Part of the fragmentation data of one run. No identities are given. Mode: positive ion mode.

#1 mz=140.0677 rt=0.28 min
80.947 = 100
140.067 = 80
82.944 = 11
79.022 = 8
121.037 = 7
95.084 = 4

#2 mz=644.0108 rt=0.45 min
644.008 = 100
203.051 = 10
359.010 = 10
584.047 = 9
187.057 = 9
292.986 = 9
553.085 = 8
641.801 = 8
186.901 = 8
276.140 = 8

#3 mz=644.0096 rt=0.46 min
644.008 = 100
270.958 = 19
203.054 = 12
582.833 = 9
126.972 = 8
234.977 = 8
403.004 = 8
392.954 = 8
290.056 = 8
512.901 = 8

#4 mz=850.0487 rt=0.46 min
808.003 = 100
809.001 = 35
850.046 = 18
227.924 = 15
236.965 = 12
243.948 = 10
543.961 = 9
204.062 = 9
605.509 = 9
226.047 = 9

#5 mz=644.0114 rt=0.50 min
644.014 = 100
203.052 = 25
341.092 = 24
469.029 = 21
587.173 = 18
161.022 = 18
466.141 = 17
360.023 = 17
353.672 = 16
526.194 = 16

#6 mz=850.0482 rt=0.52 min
808.002 = 100
850.044 = 22
809.005 = 16
675.976 = 15
203.050 = 9
292.925 = 8
202.957 = 7
337.984 = 7
459.991 = 7
810.070 = 6

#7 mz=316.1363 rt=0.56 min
316.138 = 100
143.032 = 26
196.091 = 25
201.061 = 15
287.240 = 13
132.099 = 13
182.083 = 12
149.058 = 12
86.097 = 11
275.275 = 9

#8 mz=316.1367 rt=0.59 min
316.138 = 100
132.103 = 28
167.993 = 12
249.032 = 11
251.048 = 11
296.088 = 11
211.111 = 9
240.044 = 9
182.083 = 8
209.077 = 8

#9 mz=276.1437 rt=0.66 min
276.146 = 100
258.134 = 31
132.101 = 27
230.138 = 27
161.068 = 12
212.127 = 11
85.027 = 10
203.042 = 8
210.124 = 7
145.028 = 6

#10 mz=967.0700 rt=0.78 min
922.013 = 100
923.013 = 17
229.931 = 13
305.989 = 11
203.054 = 9
169.079 = 8
520.866 = 8
544.937 = 8
362.786 = 7
677.977 = 7

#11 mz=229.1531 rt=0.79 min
229.152 = 100
84.959 = 14
161.009 = 11
204.970 = 11
159.963 = 10
217.008 = 10
137.949 = 9
203.109 = 9
188.098 = 9
186.987 = 8

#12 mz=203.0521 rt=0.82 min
141.958 = 100
159.968 = 80
203.050 = 75
118.943 = 43
84.958 = 42
145.015 = 29
177.978 = 24
178.976 = 23
136.956 = 22
163.029 = 17

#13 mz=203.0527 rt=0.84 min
203.051 = 100
141.957 = 90
159.967 = 60
118.941 = 57
136.955 = 42
160.969 = 22
177.982 = 19
145.069 = 19
84.957 = 16
131.014 = 13

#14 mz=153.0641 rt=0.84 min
153.065 = 100
106.990 = 15
146.035 = 10
81.068 = 9
93.050 = 9
111.065 = 7
137.044 = 7
81.047 = 7
99.001 = 7
117.017 = 7

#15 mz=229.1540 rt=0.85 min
229.156 = 100
186.956 = 25
181.097 = 19
157.029 = 15
188.923 = 15
179.021 = 14
210.042 = 14
130.943 = 13
131.972 = 13
161.013 = 12

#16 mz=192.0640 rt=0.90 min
84.960 = 100
150.056 = 33
128.986 = 28
146.065 = 19
118.965 = 17
94.064 = 16
105.037 = 15
149.939 = 14
100.942 = 14
113.024 = 14

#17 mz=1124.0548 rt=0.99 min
203.051 = 100
943.991 = 30
209.091 = 15
204.052 = 7
871.947 = 6
383.122 = 6
209.865 = 5
146.056 = 5
986.050 = 5
944.990 = 5

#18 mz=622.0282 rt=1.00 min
622.030 = 100
539.999 = 11
274.931 = 6
289.944 = 4
331.952 = 4
245.935 = 4
475.995 = 4
291.933 = 4
477.987 = 3
125.990 = 3

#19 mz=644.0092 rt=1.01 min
644.010 = 100
293.910 = 16
399.123 = 12
210.051 = 11
547.591 = 10
303.070 = 9
441.035 = 9
344.921 = 8
474.874 = 8
529.004 = 8

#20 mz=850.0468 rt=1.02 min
808.000 = 100
809.008 = 31
850.052 = 20
157.021 = 13
655.772 = 12
416.934 = 12
482.003 = 12
675.988 = 12
267.989 = 11
324.930 = 11

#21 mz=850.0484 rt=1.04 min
808.002 = 100
809.001 = 33
675.984 = 24
245.934 = 21
850.039 = 14
299.924 = 13
715.997 = 9
318.928 = 8
352.837 = 8
520.094 = 7

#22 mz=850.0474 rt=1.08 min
807.998 = 100
810.007 = 16
675.988 = 12
758.452 = 11
809.016 = 10
420.022 = 9
807.029 = 9
227.930 = 9
381.956 = 9
443.885 = 8

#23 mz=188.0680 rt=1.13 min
188.066 = 100
145.927 = 16
116.948 = 15
103.958 = 13
142.120 = 13
186.045 = 13
146.955 = 12
176.060 = 12
95.086 = 10
100.920 = 10

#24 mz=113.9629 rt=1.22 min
113.964 = 100
90.952 = 11

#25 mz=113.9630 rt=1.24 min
113.963 = 100
90.946 = 15

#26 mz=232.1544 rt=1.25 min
232.155 = 100
85.027 = 36
125.988 = 14
84.957 = 12
173.079 = 11
152.068 = 10
153.092 = 9
188.096 = 9
190.949 = 8
136.077 = 8

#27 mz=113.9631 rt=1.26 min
113.962 = 100
85.064 = 11
104.012 = 6
97.060 = 6
100.936 = 4
108.958 = 2

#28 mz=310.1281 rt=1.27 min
310.130 = 100
292.116 = 50
120.080 = 28
136.075 = 11
127.038 = 11
166.086 = 11
161.071 = 10
132.079 = 10
182.090 = 10
180.093 = 9

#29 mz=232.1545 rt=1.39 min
232.156 = 100
85.027 = 29
173.076 = 9
221.031 = 6
86.031 = 5
113.059 = 5
207.064 = 5
215.026 = 5
144.092 = 4
171.035 = 4

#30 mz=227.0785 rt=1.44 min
227.079 = 100
208.011 = 13
145.064 = 12
209.149 = 12
211.113 = 11
222.881 = 11
215.067 = 11
174.025 = 11
151.027 = 10
204.100 = 8

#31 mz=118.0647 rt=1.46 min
118.064 = 100
91.029 = 2

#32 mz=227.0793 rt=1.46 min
227.081 = 100
186.959 = 28
183.117 = 22
204.940 = 19
210.060 = 15
182.060 = 15
115.094 = 15
155.118 = 15
169.088 = 14
123.085 = 14

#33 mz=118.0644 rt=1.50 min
118.064 = 100
92.057 = 2
99.022 = 2
89.037 = 2
116.057 = 2
108.959 = 1
91.049 = 1
113.964 = 1

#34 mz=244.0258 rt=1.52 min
193.140 = 100
85.027 = 42
202.101 = 37
102.090 = 33
181.074 = 29
173.125 = 29
123.116 = 26
165.057 = 24
148.048 = 23
165.040 = 20

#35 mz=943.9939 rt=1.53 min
944.001 = 100
415.496 = 20
723.965 = 20
548.603 = 19
484.070 = 17
230.990 = 16
373.059 = 16
835.980 = 15
650.564 = 14
335.999 = 13

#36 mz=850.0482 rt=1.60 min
807.995 = 100
227.922 = 19
850.042 = 17
675.982 = 16
808.996 = 13
381.999 = 12
847.248 = 10
307.079 = 10
164.956 = 9
735.014 = 9

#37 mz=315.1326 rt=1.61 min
315.135 = 100
298.110 = 71
252.101 = 47
212.102 = 43
182.095 = 40
210.092 = 26
238.095 = 24
251.043 = 24
174.056 = 24
268.095 = 24

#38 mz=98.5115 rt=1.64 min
87.004 = 100
96.007 = 15
78.001 = 14
96.027 = 5

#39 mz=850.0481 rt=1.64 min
807.995 = 100
175.987 = 23
850.060 = 19
809.034 = 18
850.036 = 16
431.947 = 10
675.980 = 10
456.201 = 9
682.935 = 9
809.973 = 8

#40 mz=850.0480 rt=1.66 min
808.006 = 100
850.041 = 22
808.998 = 20
807.739 = 13
319.934 = 12
335.913 = 10
175.027 = 9
628.022 = 9
278.872 = 9
621.063 = 8

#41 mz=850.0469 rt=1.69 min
808.004 = 100
850.037 = 33
809.002 = 17
230.927 = 11
299.927 = 11
223.109 = 9
322.998 = 8
545.958 = 8
675.985 = 8
365.996 = 7

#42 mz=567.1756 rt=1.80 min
567.174 = 100
277.082 = 44
259.075 = 37
124.009 = 22
188.034 = 19
261.092 = 18
287.104 = 18
433.924 = 18
479.205 = 18
288.099 = 16

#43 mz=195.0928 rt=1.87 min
195.090 = 100
138.063 = 29
135.044 = 11
179.057 = 11
154.973 = 8
109.960 = 7
152.019 = 7
142.973 = 7
148.075 = 7
179.001 = 7

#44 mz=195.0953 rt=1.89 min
138.066 = 100
154.968 = 38
96.993 = 33
135.042 = 33
153.945 = 32
178.996 = 32
122.031 = 32
123.039 = 31
134.039 = 31
164.086 = 30

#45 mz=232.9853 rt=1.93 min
232.986 = 100
153.031 = 12
82.893 = 10
175.143 = 8
85.060 = 8
141.056 = 8
179.104 = 7
205.010 = 6
154.030 = 6
169.023 = 6

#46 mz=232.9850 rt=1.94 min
232.986 = 100
153.028 = 23
197.164 = 13
155.110 = 11
183.039 = 10
171.037 = 7
79.050 = 7
101.000 = 7
173.060 = 7
230.077 = 6

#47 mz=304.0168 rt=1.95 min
130.067 = 100
146.061 = 18
281.003 = 16
128.051 = 16
83.059 = 16
85.099 = 14
158.067 = 13
181.017 = 13
212.985 = 12
183.007 = 11

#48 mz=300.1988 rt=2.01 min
300.198 = 100
250.158 = 27
193.138 = 27
216.125 = 12
230.139 = 8
123.115 = 7
115.036 = 7
145.049 = 7
159.064 = 6
197.129 = 6

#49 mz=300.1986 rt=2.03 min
300.202 = 100
202.107 = 26
216.122 = 20
102.089 = 15
165.108 = 14
245.144 = 13
226.028 = 11
286.075 = 11
115.958 = 11
274.978 = 10

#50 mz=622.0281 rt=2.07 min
622.029 = 100
540.009 = 10
247.930 = 6
475.997 = 5
455.995 = 4
331.951 = 4
289.941 = 4
225.932 = 3
522.220 = 3
558.021 = 3

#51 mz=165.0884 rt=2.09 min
165.090 = 100
84.960 = 32
143.998 = 26
162.006 = 19
150.068 = 15
148.964 = 13
149.091 = 12
119.957 = 10
148.054 = 5

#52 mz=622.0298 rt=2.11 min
622.030 = 100
540.006 = 13
228.911 = 7
267.942 = 5
558.018 = 5
225.926 = 4
455.988 = 4
476.987 = 3
245.934 = 3
311.955 = 3

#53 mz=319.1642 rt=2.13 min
319.167 = 100
130.064 = 19
217.094 = 15
302.145 = 12
275.265 = 11
244.084 = 11
251.125 = 11
260.095 = 11
259.201 = 10
136.061 = 10

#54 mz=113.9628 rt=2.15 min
113.965 = 100
90.948 = 19
95.088 = 14
86.065 = 10
97.063 = 9

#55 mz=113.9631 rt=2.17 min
113.963 = 100
97.101 = 22
90.949 = 22
79.018 = 12
110.975 = 11

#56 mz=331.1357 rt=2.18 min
331.138 = 100
155.103 = 44
329.153 = 14
182.055 = 12
329.069 = 12
139.030 = 11
228.130 = 8
286.131 = 8
121.102 = 8
255.018 = 8

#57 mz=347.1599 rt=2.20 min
347.163 = 100
273.123 = 44
274.114 = 18
315.128 = 16
316.136 = 15
287.133 = 10
255.115 = 9
227.116 = 9
329.151 = 8
199.122 = 7

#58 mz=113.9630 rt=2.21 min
113.963 = 100
90.947 = 23

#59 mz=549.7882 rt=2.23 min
549.788 = 100
526.994 = 63
526.514 = 35
132.085 = 32
183.094 = 30
507.488 = 29
110.071 = 27
159.084 = 25
529.017 = 25
519.498 = 24

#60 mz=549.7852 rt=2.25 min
526.989 = 100
507.496 = 47
228.903 = 23
150.061 = 22
399.029 = 21
528.277 = 20
122.993 = 19
433.119 = 19
285.118 = 19
482.043 = 19

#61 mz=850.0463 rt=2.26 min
808.001 = 100
850.052 = 22
808.979 = 17
675.962 = 16
809.995 = 14
831.919 = 11
638.553 = 11
504.994 = 10
657.019 = 10
767.972 = 10

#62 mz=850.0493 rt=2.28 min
808.004 = 100
850.053 = 21
299.928 = 15
809.001 = 12
395.140 = 12
721.988 = 9
679.398 = 8
230.929 = 8
213.084 = 7
225.927 = 7

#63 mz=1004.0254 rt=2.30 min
943.995 = 100
944.993 = 34
837.383 = 16
647.100 = 13
301.117 = 13
229.920 = 13
649.941 = 13
430.500 = 12
749.375 = 12
786.978 = 12

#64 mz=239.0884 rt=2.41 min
239.088 = 100
142.046 = 12
200.019 = 11
227.144 = 11
167.037 = 9
166.088 = 8
221.021 = 8
187.111 = 8
158.995 = 8
158.910 = 8

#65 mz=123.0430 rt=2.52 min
123.044 = 100
79.056 = 32
113.963 = 21
94.063 = 10
105.934 = 10
109.038 = 9

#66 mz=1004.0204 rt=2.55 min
943.986 = 100
944.995 = 19
500.398 = 12
80.946 = 9
175.036 = 9
223.092 = 8
400.900 = 8
266.021 = 7
168.062 = 7
511.913 = 7

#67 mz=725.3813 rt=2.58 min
725.388 = 100
395.217 = 17
165.075 = 17
159.091 = 13
645.363 = 13
316.124 = 10
167.090 = 10
239.109 = 10
464.730 = 9
515.258 = 9

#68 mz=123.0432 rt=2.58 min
123.041 = 100
113.963 = 14
80.057 = 10
79.052 = 9
99.952 = 9
104.010 = 7

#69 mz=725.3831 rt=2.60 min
725.382 = 100
159.090 = 21
480.743 = 20
177.075 = 15
604.015 = 15
416.199 = 13
560.299 = 13
474.250 = 12
538.791 = 12
201.127 = 12

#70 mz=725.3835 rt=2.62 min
725.385 = 100
395.216 = 15
203.068 = 13
524.142 = 13
308.114 = 12
645.358 = 12
159.089 = 11
245.070 = 10
309.684 = 10
524.257 = 10

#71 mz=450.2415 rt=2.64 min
132.102 = 100
86.096 = 68
159.093 = 22
277.139 = 12
376.671 = 10
86.017 = 10
369.186 = 10
130.066 = 9
433.127 = 8
351.721 = 8

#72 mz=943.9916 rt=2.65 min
943.995 = 100
533.955 = 7
794.257 = 7
250.023 = 7
467.167 = 7
482.905 = 7
133.982 = 7
625.770 = 7
633.043 = 7
708.766 = 6

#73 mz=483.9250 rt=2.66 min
86.096 = 100
132.103 = 50
239.107 = 21
245.188 = 18
130.066 = 15
87.099 = 14
133.107 = 13
416.225 = 13
396.850 = 12
173.127 = 11

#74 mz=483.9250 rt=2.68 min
132.100 = 100
86.095 = 82
110.069 = 24
159.092 = 23
132.079 = 19
239.112 = 14
482.202 = 13
430.216 = 12
449.237 = 12
160.994 = 12

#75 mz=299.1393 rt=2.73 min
299.141 = 100
190.082 = 17
145.103 = 16
271.844 = 16
202.961 = 12
196.960 = 12
160.113 = 12
200.038 = 12
238.904 = 12
88.038 = 11

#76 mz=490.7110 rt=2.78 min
490.710 = 100
110.069 = 11
334.111 = 7
260.062 = 5
289.733 = 5
169.073 = 5
319.074 = 5
489.108 = 4
242.043 = 4
466.143 = 4

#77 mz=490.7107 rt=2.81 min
490.707 = 100
214.018 = 54
315.131 = 46
407.100 = 29
352.100 = 24
110.073 = 22
263.011 = 20
143.123 = 19
186.918 = 19
126.026 = 17

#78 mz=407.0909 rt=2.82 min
405.049 = 100
130.064 = 97
377.060 = 47
407.094 = 32
187.071 = 22
361.059 = 22
179.143 = 21
221.081 = 20
363.075 = 20
142.073 = 18

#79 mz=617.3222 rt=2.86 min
617.324 = 100
301.126 = 25
393.970 = 25
540.015 = 22
332.928 = 21
250.909 = 19
290.926 = 18
260.129 = 17
145.960 = 16
477.990 = 15

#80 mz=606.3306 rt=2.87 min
606.331 = 100
159.092 = 15
86.095 = 14
407.251 = 11
130.063 = 8
531.772 = 7
484.748 = 6
475.235 = 5
540.782 = 5
597.823 = 5

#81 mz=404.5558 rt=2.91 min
86.096 = 100
132.106 = 54
112.089 = 47
312.828 = 29
380.985 = 28
178.970 = 26
265.068 = 25
181.088 = 25
226.168 = 25
248.914 = 23

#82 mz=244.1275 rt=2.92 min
170.053 = 100
244.131 = 80
168.056 = 26
188.067 = 25
169.061 = 23
198.185 = 16
171.058 = 13
153.027 = 11
116.060 = 10
242.124 = 7

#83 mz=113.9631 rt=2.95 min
113.964 = 100
90.946 = 11

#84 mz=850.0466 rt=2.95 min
808.000 = 100
809.013 = 27
786.512 = 13
329.885 = 12
850.044 = 12
451.945 = 11
501.907 = 11
754.992 = 11
513.027 = 11
113.946 = 10

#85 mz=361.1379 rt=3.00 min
299.139 = 100
343.132 = 59
361.141 = 52
211.123 = 28
300.141 = 23
122.068 = 20
309.704 = 20
241.099 = 18
279.048 = 15
340.930 = 15

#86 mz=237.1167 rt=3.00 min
237.117 = 100
191.119 = 88
106.996 = 17
134.095 = 16
214.933 = 16
195.119 = 15
152.071 = 15
192.119 = 15
124.045 = 14
200.963 = 13

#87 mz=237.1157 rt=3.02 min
123.040 = 100
115.958 = 62
213.077 = 48
195.014 = 47
191.115 = 45
133.038 = 44
203.964 = 42
134.887 = 40
137.092 = 39
136.061 = 36

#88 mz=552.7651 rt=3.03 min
86.095 = 100
132.102 = 36
478.215 = 28
478.709 = 22
526.998 = 21
245.186 = 21
152.078 = 14
507.493 = 13
159.094 = 11
165.076 = 11

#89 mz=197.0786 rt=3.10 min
197.079 = 100
154.992 = 16
164.985 = 11
107.051 = 9
126.995 = 9
135.079 = 9
155.069 = 8
158.001 = 7
135.002 = 7
125.943 = 6

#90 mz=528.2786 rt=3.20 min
86.096 = 100
251.148 = 52
245.191 = 51
132.104 = 42
110.071 = 40
453.721 = 38
397.684 = 31
223.156 = 28
166.060 = 25
178.136 = 24

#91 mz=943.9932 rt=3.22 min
943.995 = 100
204.082 = 14
364.003 = 11
857.099 = 11
318.938 = 10
606.073 = 9
699.105 = 9
601.239 = 9
173.088 = 8
316.091 = 8

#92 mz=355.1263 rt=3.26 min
355.128 = 100
323.100 = 43
353.185 = 9
235.023 = 9
261.031 = 8
138.905 = 7
271.117 = 7
323.046 = 6
353.119 = 5
240.168 = 5

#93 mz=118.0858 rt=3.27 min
118.084 = 100
107.020 = 9

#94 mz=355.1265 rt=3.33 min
323.100 = 100
355.128 = 63
324.110 = 17
325.101 = 8
297.122 = 6
208.094 = 5
85.063 = 5
202.107 = 5
175.036 = 5
332.683 = 5

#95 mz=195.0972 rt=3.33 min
135.043 = 100
178.056 = 100
170.982 = 74
139.078 = 69
111.077 = 66
177.105 = 63
125.097 = 52
148.111 = 52
178.011 = 51
138.064 = 49

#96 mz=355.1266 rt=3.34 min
323.102 = 100
355.129 = 62
279.114 = 11
324.105 = 9
323.047 = 8
115.040 = 6
179.111 = 6
181.078 = 5
252.955 = 5
296.169 = 5

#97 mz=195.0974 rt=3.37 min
195.099 = 100
135.046 = 37
151.970 = 12
113.963 = 10
193.070 = 10
136.046 = 9
123.039 = 8
142.961 = 8
101.996 = 7
126.136 = 6

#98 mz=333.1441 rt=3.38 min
333.146 = 100
215.117 = 10
291.138 = 9
315.136 = 9
190.086 = 7
231.115 = 7
216.104 = 6
301.121 = 6
174.091 = 5
255.110 = 5

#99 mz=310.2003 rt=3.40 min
310.202 = 100
85.028 = 28
81.068 = 11
291.121 = 8
237.119 = 7
144.106 = 6
131.087 = 6
258.979 = 6
300.132 = 6
149.095 = 5

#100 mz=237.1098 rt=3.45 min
237.110 = 100
177.091 = 23
190.123 = 16
221.116 = 13
81.068 = 9
98.987 = 9
115.038 = 8
100.052 = 8
178.089 = 8
119.082 = 8

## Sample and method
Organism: Homo sapiens
Instrument: maXis 4G
Study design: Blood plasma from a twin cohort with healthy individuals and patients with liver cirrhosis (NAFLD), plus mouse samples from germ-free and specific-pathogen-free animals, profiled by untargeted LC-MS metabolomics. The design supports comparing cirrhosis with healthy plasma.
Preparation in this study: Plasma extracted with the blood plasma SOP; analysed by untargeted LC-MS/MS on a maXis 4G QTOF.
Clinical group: liver cirrhosis
Material: blood plasma
Project: Nobel twin study blood plasma
Accession: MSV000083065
